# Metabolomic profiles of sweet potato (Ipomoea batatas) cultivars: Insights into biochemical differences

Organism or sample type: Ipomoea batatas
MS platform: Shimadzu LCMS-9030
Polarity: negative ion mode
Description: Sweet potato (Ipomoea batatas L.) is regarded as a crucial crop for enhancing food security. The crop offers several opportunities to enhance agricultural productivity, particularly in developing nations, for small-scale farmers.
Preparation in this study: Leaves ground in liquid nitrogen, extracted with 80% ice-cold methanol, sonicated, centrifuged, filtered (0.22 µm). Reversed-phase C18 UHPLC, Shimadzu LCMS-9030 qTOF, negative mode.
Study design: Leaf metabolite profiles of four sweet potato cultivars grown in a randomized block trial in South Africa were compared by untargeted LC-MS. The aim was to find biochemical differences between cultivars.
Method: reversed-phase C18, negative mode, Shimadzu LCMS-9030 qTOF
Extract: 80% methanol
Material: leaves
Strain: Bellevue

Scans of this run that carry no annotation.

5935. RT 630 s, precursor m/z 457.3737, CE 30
Minor, 0-25%	313.2611 457.3727
Major, 25-100%	385.3141

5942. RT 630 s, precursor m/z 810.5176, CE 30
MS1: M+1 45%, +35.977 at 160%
Major, 25-100%	278.3991 280.6541

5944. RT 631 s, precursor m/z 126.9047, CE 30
Major, 25-100%	100.6999

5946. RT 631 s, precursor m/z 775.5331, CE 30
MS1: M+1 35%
Major, 25-100%	278.0066

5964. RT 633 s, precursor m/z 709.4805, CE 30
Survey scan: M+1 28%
Major, 25-100%	279.2325

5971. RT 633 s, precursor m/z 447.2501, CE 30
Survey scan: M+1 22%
Major, 25-100%	279.2336

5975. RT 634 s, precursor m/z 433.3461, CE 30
Major, 25-100%	265.1552 368.3645 433.3485

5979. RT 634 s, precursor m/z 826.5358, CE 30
Major, 25-100%	112.9855 712.5424

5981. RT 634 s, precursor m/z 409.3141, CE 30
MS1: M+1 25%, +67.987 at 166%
Minor, 0-25%	154.7928
Major, 25-100%	409.3113

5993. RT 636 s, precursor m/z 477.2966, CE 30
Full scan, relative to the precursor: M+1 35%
Minor, 0-25%	167.0112
Major, 25-100%	309.2804

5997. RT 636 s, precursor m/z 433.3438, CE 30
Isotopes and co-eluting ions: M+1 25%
Major, 25-100%	152.9955 433.3488

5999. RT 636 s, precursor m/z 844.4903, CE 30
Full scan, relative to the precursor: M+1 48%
Minor, 0-25%	272.2050
Major, 25-100%	100.9329 130.9445

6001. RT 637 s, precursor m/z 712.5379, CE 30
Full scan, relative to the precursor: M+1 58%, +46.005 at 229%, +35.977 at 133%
Major, 25-100%	532.4774 550.4893 712.5414

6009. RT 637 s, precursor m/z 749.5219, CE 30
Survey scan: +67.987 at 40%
Major, 25-100%	713.5417 749.5205

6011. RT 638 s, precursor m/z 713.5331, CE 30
Major, 25-100%	279.2334 283.2631 551.4868

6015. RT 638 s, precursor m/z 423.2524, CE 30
Minor, 0-25%	191.9496
Major, 25-100%	255.2334

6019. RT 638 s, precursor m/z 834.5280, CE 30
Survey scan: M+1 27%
Major, 25-100%	834.5251

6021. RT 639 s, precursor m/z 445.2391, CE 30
Major, 25-100%	277.2174

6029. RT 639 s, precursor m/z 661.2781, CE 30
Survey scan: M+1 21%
Minor, 0-25%	152.9935
Major, 25-100%	171.0059 433.2369

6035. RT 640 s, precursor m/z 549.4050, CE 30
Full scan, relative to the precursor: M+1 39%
Major, 25-100%	188.6612

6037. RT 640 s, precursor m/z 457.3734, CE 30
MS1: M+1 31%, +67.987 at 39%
Minor, 0-25%	295.2460
Major, 25-100%	385.3157 457.3753

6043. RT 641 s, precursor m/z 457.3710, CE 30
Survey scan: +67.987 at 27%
Major, 25-100%	385.3141 457.3746

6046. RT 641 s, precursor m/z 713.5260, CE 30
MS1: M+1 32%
Minor, 0-25%	281.2432
Major, 25-100%	279.2335

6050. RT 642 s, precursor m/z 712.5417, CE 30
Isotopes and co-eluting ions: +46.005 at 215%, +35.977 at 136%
Major, 25-100%	532.4787 712.5370

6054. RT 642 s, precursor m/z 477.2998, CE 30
Major, 25-100%	309.2808

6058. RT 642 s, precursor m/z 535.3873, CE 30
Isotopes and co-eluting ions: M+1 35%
Major, 25-100%	489.3705

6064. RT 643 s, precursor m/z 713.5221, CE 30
Major, 25-100%	279.2360 283.2647 713.5217

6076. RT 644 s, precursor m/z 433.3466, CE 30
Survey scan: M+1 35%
Major, 25-100%	265.1578 433.3444

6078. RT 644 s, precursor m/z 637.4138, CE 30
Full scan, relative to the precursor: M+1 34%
Major, 25-100%	199.1337 255.2313

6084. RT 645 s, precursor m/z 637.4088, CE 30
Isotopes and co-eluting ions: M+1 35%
Minor, 0-25%	561.0315
Major, 25-100%	199.1338 255.2342
